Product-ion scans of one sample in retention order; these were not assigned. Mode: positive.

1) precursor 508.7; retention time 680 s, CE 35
264.9,30
275.1,40
276.0,50
277.0,48
325.1,44
335.0,31
372.7,54
380.8,190
382.7,999
390.7,631
392.4,374
393.0,708
440.0,174
440.8,627
449.8,32
450.9,90
462.1,42
462.8,34

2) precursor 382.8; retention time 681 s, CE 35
150.0,25
206.8,26
255.0,248
256.8,999
264.8,297
265.9,40
266.9,286
314.7,116
324.9,52
346.2,37

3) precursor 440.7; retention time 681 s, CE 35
206.9,298
208.1,67
209.0,152
314.7,82
320.1,24
322.8,155
323.9,999
324.9,186
372.7,936
380.9,66
381.9,60
382.8,208
404.2,53

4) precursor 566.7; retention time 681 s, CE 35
216.2,21
217.0,60
335.0,36
381.0,21
430.7,71
438.8,98
440.0,147
440.7,414
447.8,55
448.7,115
449.9,206
450.8,282
497.2,21
498.7,999
508.2,49
508.9,92
519.7,52

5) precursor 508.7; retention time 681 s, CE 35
266.6,22
276.0,70
334.9,21
354.0,33
372.9,28
380.8,145
382.7,634
390.7,391
392.7,999
439.8,172
440.8,672
450.0,42
451.0,36
461.8,48

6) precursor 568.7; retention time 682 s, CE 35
216.9,29
335.0,58
432.7,54
439.8,45
440.9,150
441.8,159
442.8,405
448.9,40
450.0,140
450.9,209
451.9,182
452.8,259
500.0,219
500.7,999
508.8,29
510.6,85
521.8,126
522.8,28

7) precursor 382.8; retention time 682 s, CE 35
149.9,100
206.8,25
208.7,22
254.9,185
256.9,999
264.8,190
265.9,142
266.9,367
314.8,126
324.9,23
346.1,91

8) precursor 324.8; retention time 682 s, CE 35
149.9,366
151.1,67
199.0,63
206.9,999
208.0,578
208.9,904
219.2,24
256.9,900
265.8,384
268.2,36

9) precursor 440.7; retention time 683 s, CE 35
150.0,25
206.8,233
208.1,44
208.9,123
265.9,26
312.9,21
314.8,101
322.8,120
323.9,999
324.9,232
372.7,749
380.6,31
382.6,237
404.2,22

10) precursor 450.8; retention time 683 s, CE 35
150.1,40
177.0,25
199.7,24
207.9,20
216.1,106
218.0,110
219.0,145
275.9,63
318.2,24
324.0,999
332.1,229
334.0,772
335.0,477
381.8,550
382.8,70
392.1,103
393.3,33
403.9,458

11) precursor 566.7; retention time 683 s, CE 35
216.0,23
217.0,49
332.1,35
335.1,73
430.8,90
438.8,85
439.9,225
440.8,470
446.7,22
447.8,24
448.8,186
450.0,309
450.8,411
498.6,999
506.8,20
508.1,64
508.8,109
519.9,58

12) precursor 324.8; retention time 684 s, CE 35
149.9,271
151.0,40
196.9,37
198.8,85
206.9,999
208.0,353
208.9,921
256.8,903
265.9,227

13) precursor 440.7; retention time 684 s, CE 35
206.9,218
208.3,50
209.0,158
256.9,28
312.9,26
314.9,124
322.8,149
323.9,786
324.8,331
372.8,999
380.7,40
381.7,28
382.8,238
404.1,84

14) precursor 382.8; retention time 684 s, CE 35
150.0,97
206.9,28
254.9,239
256.8,999
264.8,296
266.2,102
266.9,374
314.7,109
324.8,44
346.2,24

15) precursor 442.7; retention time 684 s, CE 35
150.0,32
200.2,37
206.9,55
208.0,67
208.9,87
266.0,28
315.8,77
316.8,48
323.9,617
324.8,112
325.9,999
327.0,162
374.0,72
374.7,337
382.7,57
383.8,46
384.7,91

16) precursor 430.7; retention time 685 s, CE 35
196.8,194
198.9,110
219.2,41
254.9,62
256.9,100
304.1,68
311.5,22
312.8,311
314.8,999
362.0,125
370.7,99
372.7,690
373.5,22
384.2,54
394.0,28

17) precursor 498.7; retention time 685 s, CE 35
149.9,40
254.8,50
256.8,26
264.8,77
266.0,102
266.9,36
370.7,39
372.8,371
378.1,38
380.7,563
382.0,199
382.8,999
430.7,716
439.7,113
440.9,70
462.0,29

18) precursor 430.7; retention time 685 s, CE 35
196.9,239
198.9,152
254.8,58
256.9,89
303.5,45
304.2,49
312.7,343
314.8,999
362.2,67
370.8,108
372.7,539
392.9,33
394.1,57
395.1,104

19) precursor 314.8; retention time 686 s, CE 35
197.0,643
198.2,86
198.8,999
240.2,35
245.9,43
254.9,71
256.9,354
277.0,360
277.9,179
279.0,349

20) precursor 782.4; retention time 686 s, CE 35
434.2,22
546.7,51
548.5,155
550.7,78
606.6,32
608.5,20
655.7,26
662.5,39
664.4,685
665.9,112
666.5,999
713.5,42
722.5,135
723.5,25
724.5,381
735.8,135
745.7,67

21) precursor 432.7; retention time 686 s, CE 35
196.9,115
198.9,210
200.0,328
200.8,73
256.8,102
258.0,107
258.9,26
295.7,38
312.9,81
314.7,839
315.9,999
316.8,750
363.9,59
372.7,198
374.0,153
374.8,699
396.1,133
397.1,27

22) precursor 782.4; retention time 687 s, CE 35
546.7,28
548.7,106
550.4,51
604.6,27
606.7,40
608.6,36
655.6,30
662.5,66
664.6,685
666.5,999
722.6,115
724.5,351
735.8,48

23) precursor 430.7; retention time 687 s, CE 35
196.8,151
198.8,186
219.2,48
254.9,44
256.9,80
293.9,50
304.0,71
312.8,375
314.8,999
361.5,32
362.1,58
370.8,120
372.9,821
384.1,29
394.1,33

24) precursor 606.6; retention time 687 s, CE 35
372.3,39
373.0,76
374.0,40
374.9,73
479.7,44
480.9,43
486.7,39
488.7,725
490.0,628
490.8,999
537.7,104
546.6,62
548.7,146
560.0,79
560.9,60
568.6,157
569.9,170
570.8,256

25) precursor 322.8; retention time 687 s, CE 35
196.9,65
206.9,999
254.7,469

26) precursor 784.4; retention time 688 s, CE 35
432.7,46
548.7,37
550.6,190
606.4,66
608.6,88
610.7,40
657.8,48
664.6,162
666.1,201
666.7,947
667.9,272
668.7,999
715.7,85
724.6,260
726.5,539
737.8,40
738.6,72
747.7,101

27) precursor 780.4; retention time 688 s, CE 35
430.8,28
546.7,96
548.6,129
606.5,42
662.6,347
664.6,999
720.5,61
722.5,288
733.9,21

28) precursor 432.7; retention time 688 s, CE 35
196.9,90
198.9,278
200.0,199
200.9,158
256.9,161
258.0,49
258.8,62
304.0,35
312.8,68
314.7,999
316.0,690
316.9,695
372.7,273
374.1,205
374.9,686
394.9,264
396.2,118
397.0,175

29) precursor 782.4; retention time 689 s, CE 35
432.6,32
546.7,33
548.6,127
550.7,72
606.7,59
608.5,39
655.6,20
662.6,44
664.0,128
664.6,462
666.5,999
713.7,34
722.5,105
724.6,324
735.8,33

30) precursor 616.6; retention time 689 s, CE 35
382.0,49
382.8,133
384.8,78
441.9,39
488.7,129
489.9,130
490.8,479
497.9,361
498.8,466
499.9,999
500.8,852
548.0,153
548.7,699
555.8,39
556.7,38
557.8,148
558.7,175
580.0,184

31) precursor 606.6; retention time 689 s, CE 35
370.8,36
372.7,80
374.8,68
479.8,48
480.8,45
486.6,41
488.6,643
490.0,352
490.7,999
537.7,71
546.8,56
547.9,40
548.8,156
559.8,65
560.8,62
568.8,98
570.1,221
571.0,232

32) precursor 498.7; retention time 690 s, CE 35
256.9,66
264.9,62
265.9,41
266.9,76
370.8,94
372.1,40
372.7,414
380.8,418
382.2,149
382.9,999
430.8,640
439.1,31
440.2,24
440.8,65
461.9,141

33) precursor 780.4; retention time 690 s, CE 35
430.7,21
546.6,80
548.6,88
604.7,25
606.5,27
654.7,23
662.5,417
664.5,999
711.7,44
720.5,61
722.4,334
733.7,55
734.6,33
744.0,25

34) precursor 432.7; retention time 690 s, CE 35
196.9,64
198.9,249
199.9,198
200.9,67
254.8,44
256.9,110
258.0,171
258.8,48
312.8,30
314.7,999
316.0,520
316.9,554
364.2,35
372.8,219
374.6,765
394.9,67
396.2,196
397.0,56

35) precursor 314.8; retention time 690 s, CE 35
179.3,32
196.9,742
198.9,999
245.7,26
255.1,47
256.8,354
277.0,669
278.0,230
279.0,702

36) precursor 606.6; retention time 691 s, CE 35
256.9,53
372.8,149
374.8,60
480.0,46
480.9,55
488.7,893
490.1,536
490.8,999
537.7,128
538.7,59
546.4,49
547.8,72
548.6,205
560.0,42
560.8,81
568.8,189
570.0,303
570.9,442

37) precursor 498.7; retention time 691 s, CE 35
196.9,23
256.8,54
264.9,37
266.9,47
370.6,51
372.2,39
372.9,317
380.7,357
382.8,999
429.9,56
430.7,461
440.0,30
440.9,66
462.1,129

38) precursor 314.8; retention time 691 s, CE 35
196.9,620
198.9,999
240.3,65
245.9,21
254.8,121
256.9,386
277.1,396
278.1,289
278.9,332

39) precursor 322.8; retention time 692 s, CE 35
196.8,51
206.9,999
254.9,529

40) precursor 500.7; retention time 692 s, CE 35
150.0,78
256.9,57
266.1,122
266.9,105
267.9,66
372.7,183
374.2,73
374.8,373
380.7,66
382.6,871
384.1,334
384.8,999
432.2,295
432.8,721
441.9,111
442.7,108
453.9,93
464.1,145

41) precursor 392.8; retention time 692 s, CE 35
207.0,42
208.9,23
216.9,211
219.0,132
256.8,433
264.8,263
266.8,999
274.0,197
274.8,113
275.9,55
276.9,205
324.2,109
324.9,706
332.3,21
334.3,49
335.2,122

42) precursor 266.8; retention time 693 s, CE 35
198.9,999
206.9,317
208.9,556

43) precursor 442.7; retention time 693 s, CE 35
206.4,37
207.0,225
208.9,146
209.8,23
210.9,20
314.8,52
315.9,25
316.8,98
323.9,214
324.8,240
325.8,275
326.8,219
373.9,95
374.7,999
382.2,66
383.0,73
384.0,78
384.7,281

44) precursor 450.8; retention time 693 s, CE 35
217.0,543
218.8,222
272.0,508
274.0,509
323.8,430
324.8,111
330.0,170
331.9,999
333.0,165
333.9,371
334.9,254
381.9,262
382.8,981
389.9,349
391.0,194
391.9,197
392.9,151
403.9,105

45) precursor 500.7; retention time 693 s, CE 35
266.1,76
266.9,169
267.8,50
325.6,58
368.2,48
372.8,118
373.8,56
374.8,444
380.9,218
382.2,296
382.8,883
384.1,269
384.9,999
431.8,199
432.7,869
441.1,99
442.1,75
442.9,172

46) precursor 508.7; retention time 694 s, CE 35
272.0,268
273.9,186
274.8,66
277.1,59
372.8,44
380.8,195
382.7,999
388.9,73
390.1,267
390.9,515
392.1,294
392.9,963
439.9,151
440.8,707
447.8,132
449.0,70
449.9,296
451.0,136

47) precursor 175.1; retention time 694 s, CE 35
59.9,165
69.9,31
112.0,38
114.0,38
115.2,29
115.9,428
130.0,288
140.0,29
157.0,847
158.1,999

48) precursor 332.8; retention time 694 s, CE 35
164.1,31
191.1,27
200.1,23
214.1,28
216.9,545
242.1,37
254.1,22
272.1,816
273.4,188
274.0,999
275.1,72
314.4,197

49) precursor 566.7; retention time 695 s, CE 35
331.9,50
430.8,79
438.7,102
440.0,194
440.8,306
445.9,155
447.8,999
448.8,275
449.9,878
450.9,309
498.2,231
498.8,656
507.8,55
508.6,79
509.2,42
519.9,79
528.0,201
530.1,113

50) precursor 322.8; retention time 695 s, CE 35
173.3,20
206.9,999
254.8,374

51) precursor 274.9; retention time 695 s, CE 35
206.9,999
214.0,376
215.0,94
216.2,35
217.0,398

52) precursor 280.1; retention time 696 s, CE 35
104.0,289
164.0,160
221.0,999

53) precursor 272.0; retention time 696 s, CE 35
214.0,999

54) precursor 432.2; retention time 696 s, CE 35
258.1,999
306.1,23
314.8,24
315.9,33
316.9,33

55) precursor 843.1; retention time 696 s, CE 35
426.4,131
500.0,80
593.0,86
609.4,83
655.4,50
714.8,106
715.7,71
716.7,239
722.3,132
723.0,87
724.9,999
726.6,283
774.5,146
775.5,243
782.6,173
783.9,73
785.1,146
825.5,62

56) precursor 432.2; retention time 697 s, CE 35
258.1,999
296.0,30
315.9,32

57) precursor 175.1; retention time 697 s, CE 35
59.9,179
70.0,28
112.0,61
114.0,30
114.9,20
116.0,340
130.1,312
140.1,48
157.0,836
158.0,999

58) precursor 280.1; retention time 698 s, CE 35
103.9,307
164.0,145
221.0,999

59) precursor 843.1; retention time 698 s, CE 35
706.8,172
714.3,160
716.9,534
722.9,241
724.9,488
725.8,209
726.9,322
727.6,173
774.7,999
775.8,195
784.6,321
785.5,166
796.9,511
812.8,210
813.7,150
819.1,227
819.9,225
824.9,392

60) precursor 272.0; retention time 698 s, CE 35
214.0,999
254.1,29

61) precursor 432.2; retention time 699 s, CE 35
258.1,999
295.8,21
306.0,29
314.0,26
315.9,67
364.0,77
374.9,22
396.0,35

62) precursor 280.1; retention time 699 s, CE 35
104.0,303
164.0,204
221.0,999

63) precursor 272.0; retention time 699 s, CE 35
175.1,27
214.0,999
254.2,46
255.2,23

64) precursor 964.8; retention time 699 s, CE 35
732.9,168
832.3,105
838.6,133
845.0,137
846.0,227
847.0,546
848.8,999
890.5,81
896.7,599
904.6,284
906.4,552
917.9,92
918.9,141
928.0,237
928.8,135
935.0,133
941.3,163
947.1,91

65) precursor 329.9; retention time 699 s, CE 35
272.1,999

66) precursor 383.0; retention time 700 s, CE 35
191.1,52
214.0,34
254.1,82
325.2,84
364.4,28
365.3,167
366.1,999

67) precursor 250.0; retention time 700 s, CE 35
134.0,54
214.0,999

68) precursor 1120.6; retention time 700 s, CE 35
772.1,297
886.7,251
970.9,400
1002.2,799
1003.7,620
1004.4,999
1018.7,207
1024.4,358
1027.1,335
1031.3,273
1045.3,359
1060.2,350
1061.2,522
1062.2,882
1080.4,265
1091.4,425
1097.2,576
1102.6,623

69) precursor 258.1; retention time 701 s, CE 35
104.0,999
199.9,72

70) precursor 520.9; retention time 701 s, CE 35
403.3,35
404.5,41
405.2,485
463.1,999
485.3,22

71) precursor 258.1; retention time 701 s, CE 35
104.0,999
199.9,42

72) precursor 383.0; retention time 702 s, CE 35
191.0,49
214.0,34
254.0,96
325.1,63
364.2,24
365.3,156
366.1,999

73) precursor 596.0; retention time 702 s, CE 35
214.1,56
405.1,999
406.2,61

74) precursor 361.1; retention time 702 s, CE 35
214.0,999
342.6,36
343.2,49
344.1,27

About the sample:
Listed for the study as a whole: food metagenome, blank sample
Instrument: LTQ-FT (Thermo Fisher Scientific)
Sample: organism: food metagenome; food: Cheese (Parmesan)
Study: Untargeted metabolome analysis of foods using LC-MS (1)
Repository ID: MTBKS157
